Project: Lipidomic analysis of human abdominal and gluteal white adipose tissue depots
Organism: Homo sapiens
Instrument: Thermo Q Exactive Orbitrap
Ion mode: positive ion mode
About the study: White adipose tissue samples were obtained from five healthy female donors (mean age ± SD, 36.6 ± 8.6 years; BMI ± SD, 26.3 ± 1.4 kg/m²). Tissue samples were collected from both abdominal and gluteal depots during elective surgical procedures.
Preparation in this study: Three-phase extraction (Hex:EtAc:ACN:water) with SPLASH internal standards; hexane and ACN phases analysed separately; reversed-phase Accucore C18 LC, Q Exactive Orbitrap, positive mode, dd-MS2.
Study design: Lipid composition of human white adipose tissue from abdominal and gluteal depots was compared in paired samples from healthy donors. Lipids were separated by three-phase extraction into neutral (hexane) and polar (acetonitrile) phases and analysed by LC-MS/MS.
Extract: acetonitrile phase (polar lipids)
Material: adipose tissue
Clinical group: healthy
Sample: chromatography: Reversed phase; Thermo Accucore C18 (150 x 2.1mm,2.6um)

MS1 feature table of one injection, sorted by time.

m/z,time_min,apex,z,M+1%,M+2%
894.8105,31.09,6.0e4,-,-,-
329.1596,31.09,5.5e4,-,-,-
701.7943,31.09,5.0e4,-,-,-
616.8170,31.13,2.2e5,-,-,-
293.1735,31.13,9.6e4,-,-,-
601.4723,31.13,6.3e4,-,-,-
350.0642,31.13,5.9e4,-,-,-
475.4156,31.13,5.5e4,-,-,-
600.8895,31.13,5.3e4,-,-,-
349.2369,31.13,5.2e4,-,-,-
313.2743,31.18,3.8e5,-,-,-
876.7383,31.18,6.9e4,-,-,-
659.5144,31.18,6.1e4,-,-,-
981.7758,31.18,5.8e4,-,-,-
413.2383,31.18,5.2e4,-,-,-
363.1720,31.18,5.1e4,-,-,-
306.2432,31.22,6.0e4,-,-,-
476.9050,31.22,6.0e4,-,-,-
905.7596,31.22,5.9e4,-,-,-
357.2043,31.22,5.8e4,-,-,-
672.5269,31.27,7.7e4,-,-,-
654.8591,31.27,5.5e4,-,-,-
319.2849,31.31,1.1e5,-,-,-
288.2540,31.36,9.7e4,-,-,-
774.2743,31.36,4.9e4,-,-,-
429.2620,31.40,1.9e5,-,-,-
273.2624,31.40,1.2e5,-,-,-
810.7521,31.40,8.5e4,-,-,-
416.3547,31.40,8.5e4,-,-,-
531.4092,31.40,6.6e4,-,-,-
849.7739,31.40,5.8e4,-,-,-
903.7611,31.40,4.8e4,-,-,-
546.8326,31.45,3.8e5,-,-,-
660.2920,31.45,7.1e4,-,-,-
532.9001,31.45,6.9e4,-,-,-
991.8053,31.45,6.6e4,-,-,-
359.8594,31.45,6.1e4,-,-,-
582.8633,31.45,5.4e4,-,-,-
684.6139,31.45,5.2e4,-,-,-
281.1739,31.49,1.4e5,-,-,-
